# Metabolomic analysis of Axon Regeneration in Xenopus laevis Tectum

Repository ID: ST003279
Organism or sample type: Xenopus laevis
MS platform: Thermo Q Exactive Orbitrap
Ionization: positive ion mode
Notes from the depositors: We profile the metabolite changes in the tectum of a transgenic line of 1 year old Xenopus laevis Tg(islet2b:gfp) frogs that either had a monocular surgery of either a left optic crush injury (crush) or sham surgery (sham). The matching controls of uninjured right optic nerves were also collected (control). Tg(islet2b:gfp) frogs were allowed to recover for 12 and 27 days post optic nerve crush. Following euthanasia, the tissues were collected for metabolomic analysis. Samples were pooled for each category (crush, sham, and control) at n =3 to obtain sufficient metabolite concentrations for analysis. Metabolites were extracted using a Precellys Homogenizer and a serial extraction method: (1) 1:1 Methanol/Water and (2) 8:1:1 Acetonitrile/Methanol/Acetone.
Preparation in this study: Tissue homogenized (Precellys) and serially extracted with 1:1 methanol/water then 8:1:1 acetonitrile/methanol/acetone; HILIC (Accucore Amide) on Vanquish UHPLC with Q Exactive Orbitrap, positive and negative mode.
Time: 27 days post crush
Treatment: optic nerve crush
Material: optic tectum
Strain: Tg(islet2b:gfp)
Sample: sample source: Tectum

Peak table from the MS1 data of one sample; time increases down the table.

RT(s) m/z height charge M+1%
177 868.509 3.0e5 1 46
177 393.285 3.0e5 - -
177 370.367 3.0e5 - -
177 324.150 3.0e5 - -
177 376.356 3.0e5 - -
177 119.085 3.0e5 - -
177 729.416 3.0e5 - -
177 390.336 2.9e5 - -
177 849.443 2.9e5 - -
177 356.315 2.9e5 - -
177 604.352 2.8e5 - -
177 719.351 2.8e5 - -
177 713.334 2.8e5 - -
177 308.242 2.8e5 - -
177 388.241 2.8e5 - -
177 200.237 2.8e5 - -
177 527.273 2.7e5 - -
177 581.364 2.6e5 - -
177 599.389 2.6e5 - -
177 114.128 2.5e5 - -
177 543.247 2.5e5 - -
177 478.291 2.5e5 - -
177 215.125 2.5e5 - -
177 251.185 2.5e5 - -
177 362.304 2.5e5 - -
177 122.096 2.4e5 - -
177 280.299 2.4e5 - -
177 669.308 2.4e5 - -
177 155.117 2.4e5 - -
177 328.232 2.4e5 - -
177 101.108 2.3e5 - -
177 658.472 2.3e5 - -
177 560.327 2.3e5 - -
177 701.391 2.3e5 - -
177 158.154 2.3e5 - -
177 805.417 2.3e5 - -
177 449.286 2.3e5 - -
177 302.284 2.3e5 - -
177 912.535 2.2e5 1 53
177 330.199 2.2e5 - -
177 789.443 2.2e5 - -
177 146.980 2.2e5 - -
177 97.076 2.2e5 - -
177 374.261 2.1e5 - -
177 499.221 2.1e5 - -
177 334.286 2.1e5 - -
177 801.385 2.1e5 - -
177 230.247 2.1e5 - -
177 657.365 2.1e5 - -
177 129.138 2.1e5 - -
177 764.521 2.1e5 1 50
177 172.169 2.1e5 - -
177 276.268 2.0e5 - -
177 268.211 2.0e5 - -
177 303.141 2.0e5 - -
177 773.442 2.0e5 - -
177 615.326 2.0e5 - -
177 763.490 2.0e5 2 49
177 286.273 2.0e5 - -
177 752.514 2.0e5 1 56
177 156.042 2.0e5 - -
177 845.413 1.9e5 - -
177 91.054 1.9e5 - -
177 792.552 1.9e5 1 18
177 242.247 1.9e5 - -
177 679.401 1.9e5 - -
177 807.517 1.9e5 2 79
177 160.133 1.9e5 - -
177 790.550 1.9e5 - -
177 465.260 1.9e5 - -
177 336.236 1.9e5 - -
177 757.360 1.8e5 - -
177 239.148 1.8e5 - -
177 133.076 1.8e5 - -
177 236.150 1.8e5 - -
177 94.065 1.8e5 - -
177 483.247 1.8e5 - -
177 202.180 1.7e5 - -
177 359.222 1.7e5 - -
177 314.340 1.7e5 - -
177 521.256 1.7e5 - -
177 340.356 1.7e5 - -
177 741.386 1.7e5 - -
177 609.308 1.7e5 - -
177 653.334 1.7e5 - -
177 589.269 1.6e5 - -
177 785.504 1.6e5 2 99
177 115.123 1.6e5 - -
177 526.430 1.6e5 - -
177 134.096 1.6e5 - -
177 785.413 1.6e5 - -
177 150.127 1.6e5 - -
177 328.320 1.6e5 - -
177 200.054 1.6e5 - -
177 340.257 1.5e5 - -
177 796.540 1.5e5 1 72
177 702.498 1.5e5 - -
177 193.181 1.5e5 - -
177 625.282 1.5e5 - -
177 303.119 1.5e5 - -
